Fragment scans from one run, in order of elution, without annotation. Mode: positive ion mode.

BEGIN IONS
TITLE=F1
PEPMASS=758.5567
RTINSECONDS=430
184.0729 100
202.2162 38
302.1899 26
339.0380 32
400.1074 36
433.0831 29
436.9001 43
469.4554 47
475.9447 46
494.9521 32
506.0333 28
528.5269 27
540.0159 46
551.8611 38
615.0114 35
632.8044 37
663.2487 34
667.9286 45
670.1962 27
687.5764 55
734.9771 32
756.9835 34
END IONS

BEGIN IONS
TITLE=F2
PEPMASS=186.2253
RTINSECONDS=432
98.0807 1
99.0527 2
109.0952 1
128.1409 7
129.1378 1
130.1588 100
131.1597 26
132.1648 1
186.2220 25
END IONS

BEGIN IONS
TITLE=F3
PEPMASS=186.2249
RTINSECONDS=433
89.0399 1
97.0519 1
99.0530 2
117.9734 1
128.1390 8
129.1423 1
130.0723 1
130.1558 100
131.1599 16
186.2255 31
END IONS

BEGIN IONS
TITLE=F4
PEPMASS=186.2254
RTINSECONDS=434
99.0670 2
100.0998 2
101.0436 2
105.0475 1
128.1418 7
130.1567 100
131.1603 12
131.9841 2
133.1380 2
145.0953 1
END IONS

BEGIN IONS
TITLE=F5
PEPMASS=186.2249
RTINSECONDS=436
97.0485 2
105.9064 2
113.9990 2
128.1406 14
129.1381 2
130.0505 1
130.1562 100
131.1589 3
169.9458 1
END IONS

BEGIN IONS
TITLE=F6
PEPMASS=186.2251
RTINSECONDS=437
98.9555 2
99.0573 1
108.0769 2
121.0611 1
127.1324 2
128.1385 5
130.0687 2
130.1572 100
131.1606 15
131.9599 1
163.1031 3
END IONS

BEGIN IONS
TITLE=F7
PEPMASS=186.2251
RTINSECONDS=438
128.1452 5
130.0702 1
130.1568 100
131.1584 19
131.9797 3
146.0959 2
END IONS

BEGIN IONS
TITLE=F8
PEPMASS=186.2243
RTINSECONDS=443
96.9228 6
104.0467 3
117.9727 3
118.9590 2
127.0905 6
128.1396 6
130.1558 100
130.8385 4
130.9304 2
130.9814 2
131.0390 2
131.1551 21
134.0552 1
END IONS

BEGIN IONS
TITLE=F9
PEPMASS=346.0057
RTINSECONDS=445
97.0725 37
99.9778 11
110.9618 12
111.0915 9
111.9752 2
112.0955 90
113.0788 18
116.9469 12
128.9773 15
148.9718 19
149.0597 4
156.0859 16
258.0257 47
261.0164 14
300.0168 14
300.8453 13
301.0137 9
301.8181 12
302.0150 100
302.6808 5
303.0060 14
END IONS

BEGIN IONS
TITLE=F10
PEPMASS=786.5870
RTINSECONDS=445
102.0595 18
104.0995 9
124.9947 16
233.0904 9
279.0269 15
293.2083 15
296.9191 18
525.3726 9
552.0538 12
587.0315 10
647.0246 24
655.0604 9
688.8947 9
691.0076 13
692.0099 19
706.0047 10
711.0031 16
719.8329 16
722.9905 12
732.2392 11
735.3138 12
786.5952 100
END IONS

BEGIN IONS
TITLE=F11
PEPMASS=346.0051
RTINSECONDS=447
97.0644 15
111.0871 53
112.1004 92
113.0871 15
114.9682 19
115.9710 16
116.9383 12
130.9594 15
131.0224 17
158.0130 18
168.0366 13
216.0108 13
229.9942 13
237.1540 24
258.0200 36
259.0205 25
300.0353 12
302.0190 100
304.0239 22
327.2544 15
344.0027 18
346.0094 17
END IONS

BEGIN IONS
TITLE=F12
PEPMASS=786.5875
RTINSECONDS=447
124.9992 12
365.9902 8
413.3021 10
492.4718 7
510.1786 10
518.0985 6
518.4938 7
520.9944 7
529.0530 8
533.0188 18
561.9216 7
569.0475 10
575.3230 6
609.9263 10
645.0257 10
648.0355 11
656.8602 11
661.1246 9
690.9852 9
712.4495 8
765.6710 8
786.5934 100
END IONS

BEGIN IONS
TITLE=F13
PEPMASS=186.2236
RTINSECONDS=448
118.9418 3
127.0897 2
128.1396 2
130.0583 2
130.1556 100
131.1571 22
163.1188 4
END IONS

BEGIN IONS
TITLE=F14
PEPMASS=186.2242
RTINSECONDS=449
91.0491 7
99.0576 9
118.9399 4
128.0572 5
130.0502 2
130.1577 100
131.0007 2
131.0698 3
131.1561 13
140.9873 4
146.1084 4
164.0477 2
END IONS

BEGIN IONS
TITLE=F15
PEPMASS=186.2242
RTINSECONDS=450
99.0589 3
115.0544 4
128.1398 10
130.0869 4
130.1565 100
131.1591 18
END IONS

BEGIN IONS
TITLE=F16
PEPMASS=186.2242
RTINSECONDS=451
82.0967 1
98.9191 2
100.1069 3
100.8753 3
127.0823 4
128.1392 9
130.0034 1
130.1557 100
130.8808 1
131.1640 25
132.1641 6
END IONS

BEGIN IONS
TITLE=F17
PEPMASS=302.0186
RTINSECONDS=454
52.0800 100
105.0826 34
130.9142 48
168.9565 19
293.7861 10
END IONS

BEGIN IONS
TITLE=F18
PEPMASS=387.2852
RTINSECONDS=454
95.0821 18
97.0624 36
100.1010 16
109.0593 19
110.0585 8
187.1523 19
253.1798 17
264.9793 15
271.1937 29
273.0705 11
289.9244 10
293.1954 16
324.0172 30
325.2548 11
327.0728 15
346.0070 11
353.0803 17
353.2713 10
355.0292 19
368.0096 17
371.2708 19
387.2908 100
END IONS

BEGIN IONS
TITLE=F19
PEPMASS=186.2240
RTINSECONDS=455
94.0297 5
97.9699 7
99.0538 5
100.0539 4
115.0528 5
130.1558 100
130.9429 1
131.1606 6
135.8699 3
186.2265 24
END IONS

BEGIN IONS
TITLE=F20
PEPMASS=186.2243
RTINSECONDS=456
99.0568 14
100.8568 3
119.9710 4
127.0713 4
128.1388 5
130.0898 3
130.1544 100
131.1573 6
164.1064 8
186.2212 43
END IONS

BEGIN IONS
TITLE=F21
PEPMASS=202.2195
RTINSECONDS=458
96.9351 21
100.1103 98
117.0788 13
128.1445 15
133.9480 21
142.1560 100
143.1544 31
155.9592 26
END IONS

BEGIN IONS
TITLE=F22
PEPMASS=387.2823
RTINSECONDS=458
97.0614 94
109.0598 45
122.0604 28
124.1090 21
129.0481 26
171.0188 19
264.9701 21
271.1960 25
277.9737 20
279.9879 26
281.9799 28
291.2203 33
302.0017 37
322.0986 29
323.1680 26
324.0594 36
324.9930 44
325.2320 19
337.0221 25
344.0312 31
353.0166 24
387.2844 100
END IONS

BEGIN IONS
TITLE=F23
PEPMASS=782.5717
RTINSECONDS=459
96.0761 27
184.0736 19
302.0993 13
323.6583 26
346.1236 17
389.1230 17
407.8772 13
415.9769 18
485.2585 19
502.3129 19
537.7777 13
601.7786 20
602.9919 22
662.2930 15
665.9630 24
677.0894 16
692.8025 13
709.4488 16
711.0352 21
721.9986 15
750.9099 16
782.5615 100
END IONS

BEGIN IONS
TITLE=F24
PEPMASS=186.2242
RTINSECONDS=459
99.0572 20
118.9248 6
128.1346 13
130.1576 100
131.1659 11
145.1013 3
END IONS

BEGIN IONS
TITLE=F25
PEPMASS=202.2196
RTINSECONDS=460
96.9269 36
97.9634 37
100.1056 49
110.0795 25
133.0972 24
142.1573 100
143.1687 34
END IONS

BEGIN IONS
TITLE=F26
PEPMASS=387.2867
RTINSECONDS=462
109.0602 73
110.0610 13
114.0291 27
129.0442 15
269.9362 12
278.9885 17
280.0112 19
289.1963 13
307.1879 15
323.9833 19
325.0424 24
336.0015 20
336.9655 18
343.2551 22
346.0717 10
367.1703 24
368.0013 19
369.3408 12
372.1728 23
378.2428 23
385.3025 13
387.2840 100
END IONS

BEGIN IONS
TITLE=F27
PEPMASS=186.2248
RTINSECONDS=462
95.0205 8
99.0529 5
100.1092 5
128.1338 11
130.0379 1
130.1555 100
131.1612 8
186.2214 30
END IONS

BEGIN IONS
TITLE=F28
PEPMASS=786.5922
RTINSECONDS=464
125.0172 7
160.0717 7
257.2325 10
281.2344 13
312.0592 10
334.1486 5
368.4518 8
372.9781 6
429.2164 7
445.0628 7
461.9616 9
528.0316 6
611.1542 8
633.2554 5
651.8903 6
663.3994 8
664.7452 7
666.0480 11
703.9842 7
748.6248 8
783.2954 6
786.5984 100
END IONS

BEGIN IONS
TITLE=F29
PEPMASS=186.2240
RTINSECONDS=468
115.0447 4
117.0633 6
118.8423 2
127.1115 5
128.1336 12
130.1558 100
131.1757 7
131.9302 3
136.9457 6
140.8267 4
END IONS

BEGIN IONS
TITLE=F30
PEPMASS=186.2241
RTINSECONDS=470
97.0403 11
99.0688 12
129.1418 9
130.1637 100
131.1592 20
END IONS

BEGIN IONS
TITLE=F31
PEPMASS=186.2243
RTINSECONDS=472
114.9653 6
128.1437 10
130.1552 100
131.1582 13
135.9451 5
165.8701 7
186.2216 19
END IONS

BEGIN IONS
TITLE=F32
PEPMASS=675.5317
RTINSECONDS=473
98.9788 17
333.3445 19
341.2365 17
349.1707 19
349.9543 23
354.2696 20
367.8896 18
369.1564 16
390.2426 23
394.2097 16
408.1620 16
420.8955 19
457.9699 18
476.1096 16
477.1463 22
478.1007 17
487.8460 16
495.9564 18
513.1887 20
552.9794 17
576.1932 16
675.5338 100
END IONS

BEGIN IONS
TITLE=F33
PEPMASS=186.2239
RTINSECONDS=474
93.0269 10
97.0465 27
99.0621 11
100.0715 13
117.0704 15
118.9799 11
130.1561 100
END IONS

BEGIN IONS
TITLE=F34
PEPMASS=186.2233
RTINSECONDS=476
130.1569 100
131.1506 18
144.9969 2
159.9808 12
END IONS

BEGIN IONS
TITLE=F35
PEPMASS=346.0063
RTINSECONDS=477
95.0728 14
97.0693 25
100.0907 14
111.1100 12
112.0939 70
113.1045 9
114.9658 15
143.9854 11
157.0262 8
160.0038 12
164.9676 8
217.0852 18
245.2964 13
278.0795 8
295.1890 12
301.1751 8
302.0166 100
303.0285 24
326.2532 15
327.2072 9
344.0305 11
346.0020 10
END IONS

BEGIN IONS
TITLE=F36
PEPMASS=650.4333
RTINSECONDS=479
125.0016 7
275.0628 5
283.0031 5
315.8628 5
323.9949 5
326.9365 4
345.9949 6
363.9569 4
405.9447 6
448.1574 6
480.3521 5
496.3304 6
511.9723 5
553.0124 5
561.9731 6
569.1462 6
601.4820 6
605.0443 4
606.8058 5
631.3742 6
632.9078 5
650.4281 100
END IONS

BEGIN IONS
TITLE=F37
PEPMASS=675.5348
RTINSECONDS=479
104.1014 20
125.0057 34
284.9716 12
315.0638 15
335.0647 11
352.1147 11
372.9836 15
389.9763 12
409.9640 14
440.1030 11
485.1612 15
489.3669 14
512.9080 16
534.1306 11
542.2972 14
561.2807 11
587.0310 22
621.1475 11
639.4053 16
641.5684 14
672.4492 11
675.5383 100
END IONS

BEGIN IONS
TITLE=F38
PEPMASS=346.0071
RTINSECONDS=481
95.0545 16
96.0648 16
98.9990 17
99.0865 34
110.9708 13
111.0950 22
112.0995 54
112.9590 16
113.9573 17
114.9904 11
127.9831 13
130.9852 15
146.9585 13
258.0263 41
259.0193 15
270.8963 16
295.2091 11
300.0174 11
302.0243 100
303.0156 56
304.0291 11
304.3144 11
END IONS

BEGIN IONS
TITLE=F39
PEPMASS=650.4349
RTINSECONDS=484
104.1080 9
272.1483 5
292.9751 5
302.2891 4
318.1965 5
323.8032 4
367.2172 6
389.9581 5
433.0621 5
464.8938 5
479.0482 5
515.0124 4
540.9377 4
544.0744 5
549.9576 4
551.2922 4
551.9128 5
581.7583 6
584.0017 6
590.9699 5
598.3612 6
650.4376 100
END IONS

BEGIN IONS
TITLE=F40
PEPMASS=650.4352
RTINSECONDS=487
112.1138 6
124.9967 7
132.0260 5
184.0705 5
270.9362 4
278.9815 5
285.0739 5
292.8503 7
340.9987 6
347.0013 4
369.1291 7
380.9922 5
434.3032 5
434.8642 5
439.0018 4
520.8483 5
524.4881 5
569.5013 6
629.2625 5
632.4034 5
636.2419 4
650.4381 100
END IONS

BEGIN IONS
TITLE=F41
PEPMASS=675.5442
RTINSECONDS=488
104.1123 95
120.0736 76
184.0607 100
185.0796 69
264.2543 76
302.0264 69
354.9568 73
390.0012 61
395.9852 59
397.2838 63
428.0872 61
441.8106 76
485.8777 63
527.1309 63
539.1660 59
547.9472 59
558.3285 71
563.9268 61
571.9750 76
576.9800 64
587.1050 59
659.8659 64
END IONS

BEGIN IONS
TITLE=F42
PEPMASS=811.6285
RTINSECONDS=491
124.9960 100
136.0824 39
290.0858 34
292.1191 51
309.9646 46
346.0217 37
349.1352 34
371.1587 56
421.9047 32
435.9056 41
483.9526 42
487.8523 42
519.8402 52
526.2904 39
561.3391 32
672.5488 36
715.3195 39
753.6493 36
770.9507 34
777.9555 39
779.5284 38
793.8328 39
END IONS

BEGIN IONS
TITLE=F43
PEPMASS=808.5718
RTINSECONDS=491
125.0034 24
184.0660 18
350.9483 13
419.9939 17
432.1335 11
438.9390 12
524.2294 12
545.0576 15
548.3351 11
550.6641 15
570.0145 11
625.4809 23
626.0025 14
627.5013 12
712.9941 10
733.9379 17
745.8531 15
751.5260 15
780.1984 15
783.5695 21
806.8023 12
808.5714 100
END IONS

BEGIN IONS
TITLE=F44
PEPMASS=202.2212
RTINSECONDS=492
97.9434 22
98.0860 17
100.1062 31
107.0955 8
130.0378 15
142.1555 100
END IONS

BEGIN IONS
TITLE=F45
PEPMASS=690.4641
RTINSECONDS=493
98.9784 6
124.9969 21
184.0791 9
346.0004 15
351.2116 5
353.2053 8
437.2316 6
440.9704 5
445.1731 7
499.9809 6
542.0347 5
545.7401 5
546.3621 6
548.5320 5
553.9186 6
602.9855 5
608.2825 5
647.0198 8
671.5657 5
673.3812 6
686.5044 5
690.4588 100
END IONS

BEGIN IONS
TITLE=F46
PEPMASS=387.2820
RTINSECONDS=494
94.0391 22
98.0551 29
99.9475 21
109.0854 28
153.0100 23
271.2112 59
283.1939 20
289.2283 16
293.0301 30
303.0108 26
306.2009 20
324.9835 39
345.2392 19
345.9710 24
355.0645 27
368.7264 22
369.2755 22
369.9948 22
372.0195 20
379.9237 34
385.2712 19
387.2824 100
END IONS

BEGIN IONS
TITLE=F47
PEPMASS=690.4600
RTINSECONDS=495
104.0902 23
124.9952 100
184.0779 28
346.0033 59
346.9880 28
349.1622 19
367.9955 29
369.3057 22
419.0377 41
458.2000 22
495.9865 24
512.2816 30
531.6161 28
558.8786 28
586.8338 36
600.3311 21
627.3823 22
635.2540 20
647.0041 25
647.1732 20
657.7012 28
662.4253 24
END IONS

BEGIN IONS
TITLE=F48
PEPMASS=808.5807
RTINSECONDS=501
98.9760 17
104.0994 9
124.9947 28
146.9831 11
184.0870 14
314.0024 10
387.9901 8
438.2460 7
441.2230 8
501.9448 7
508.0976 8
529.3564 8
536.4271 8
557.8960 7
559.2680 8
592.0894 7
626.4861 7
746.8350 7
749.4718 13
753.3220 7
793.6487 8
808.5816 100
END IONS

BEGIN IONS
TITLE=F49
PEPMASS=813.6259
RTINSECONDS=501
120.0867 100
184.0701 74
185.0805 79
264.3021 38
280.1346 51
319.0252 70
327.0282 32
346.0012 40
391.8796 45
451.2612 47
459.1659 47
504.1151 55
507.3822 43
529.2380 77
558.9731 40
562.8943 70
605.2994 47
641.5561 38
648.9770 70
666.0802 36
706.9252 45
780.5372 58
END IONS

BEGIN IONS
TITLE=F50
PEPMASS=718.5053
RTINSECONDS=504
98.9745 8
117.0806 11
120.0742 8
124.9949 10
140.1046 8
184.0658 10
295.1487 10
308.3232 12
337.0420 7
421.2275 8
428.2393 11
577.5059 19
577.8936 11
578.5076 12
579.4876 10
607.9540 7
614.0016 8
657.3903 10
715.3859 8
715.5499 10
716.4852 40
718.5021 100
END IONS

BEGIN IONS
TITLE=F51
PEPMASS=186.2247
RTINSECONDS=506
128.1445 12
130.1579 100
131.1545 27
186.2257 9
END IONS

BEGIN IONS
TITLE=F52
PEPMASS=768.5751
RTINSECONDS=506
104.1195 32
283.9074 28
314.3076 26
333.9526 25
342.3090 28
391.2779 30
422.0569 26
433.9302 25
440.3217 25
493.3810 25
541.2894 28
595.2211 27
610.8212 24
627.5230 77
628.5346 87
629.5215 28
630.5374 57
721.4454 27
758.5605 76
760.6099 100
761.6266 46
765.8794 38
END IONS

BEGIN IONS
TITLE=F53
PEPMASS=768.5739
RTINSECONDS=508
98.9805 7
124.9996 8
135.0844 7
147.0062 6
252.1563 8
337.2718 6
436.2921 8
477.3778 8
494.0616 6
510.9310 7
527.3256 6
597.4667 6
627.5505 17
628.5266 27
694.5701 7
710.5024 6
729.7426 6
758.5723 13
759.5875 8
760.5731 20
766.5200 14
768.5791 100
END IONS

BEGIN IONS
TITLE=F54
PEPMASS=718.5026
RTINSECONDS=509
98.9712 7
109.0918 11
124.0714 7
125.0015 7
184.0815 9
302.0160 7
334.9709 9
346.0149 8
385.9499 6
455.2671 6
515.4833 7
519.9562 6
577.5236 8
578.5154 14
604.0721 7
675.4222 6
691.0206 6
699.5714 16
715.4338 8
716.4794 31
716.9998 8
718.4996 100
END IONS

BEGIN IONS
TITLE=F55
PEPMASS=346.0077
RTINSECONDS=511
97.0656 12
111.0930 10
112.0961 37
113.1000 23
119.9772 8
121.0940 7
125.9768 8
131.9716 7
133.9752 7
151.1100 8
152.8963 8
258.0251 21
259.0310 10
282.1405 7
286.0454 7
289.2362 7
302.0140 100
303.0162 13
308.1674 8
326.2655 10
328.2737 7
346.0121 12
END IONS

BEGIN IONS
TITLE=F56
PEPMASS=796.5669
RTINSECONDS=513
104.0979 91
295.9928 60
297.0396 68
319.1898 83
342.9922 72
383.8955 68
389.9584 68
502.3284 98
519.4140 53
520.4705 70
623.1522 68
672.5745 68
712.5344 57
721.5011 72
736.9963 57
737.4690 100
738.4594 62
739.4727 72
740.3987 68
770.3337 72
781.4946 51
782.6005 57
END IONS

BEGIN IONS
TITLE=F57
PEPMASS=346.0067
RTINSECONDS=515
97.0708 49
98.0793 20
99.0884 25
100.0922 13
101.9605 11
110.9650 9
111.0894 21
112.0962 100
113.1170 9
114.0525 12
118.9622 15
145.9930 7
156.9994 18
258.0414 20
273.1905 8
302.0119 84
313.1197 8
313.2170 12
325.2669 9
327.2683 9
344.2887 10
346.0020 8
END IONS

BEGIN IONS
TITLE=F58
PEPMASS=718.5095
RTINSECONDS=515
109.0764 5
125.0045 8
184.0787 7
253.0075 6
295.2269 7
306.0853 5
309.2612 5
313.8545 7
345.9791 6
439.2814 5
464.3371 8
517.8782 5
577.5137 25
578.5143 6
590.8971 5
633.9985 6
639.8710 4
653.5067 6
681.4140 5
715.4381 5
716.4834 32
718.5060 100
END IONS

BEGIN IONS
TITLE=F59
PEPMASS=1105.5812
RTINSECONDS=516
184.0758 21
528.1701 10
529.0741 22
578.5182 12
597.4848 13
599.4946 20
600.5030 11
603.5201 11
613.3588 10
724.4912 12
758.5654 44
759.5661 18
760.5887 60
761.5728 40
780.5455 52
781.5347 35
782.5546 100
783.5670 36
784.5251 12
808.5865 13
1103.5543 24
1105.5720 40
END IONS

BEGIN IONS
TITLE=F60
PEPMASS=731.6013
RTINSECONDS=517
98.9737 2
104.1128 5
109.1054 2
110.0626 1
120.0762 2
124.9979 14
129.1212 2
184.0824 5
281.0365 1
325.0401 2
419.1903 1
490.9801 1
496.3371 3
640.9363 2
659.9602 1
670.3789 2
693.9729 1
698.4398 2
713.6207 3
714.5790 2
729.5549 3
731.5953 100
END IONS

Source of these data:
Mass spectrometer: micrOTOF-Q II
Study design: Cells infected with SARS-CoV-2 are studied by metabolomics and lipidomics using HPLC-MS to find biomarkers of the inflammatory condition.
Run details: run type: blank
Project: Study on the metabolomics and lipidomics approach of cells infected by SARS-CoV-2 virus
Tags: mass spectrometry, metabolomics, lipidomics, SARS-CoV-2
Repository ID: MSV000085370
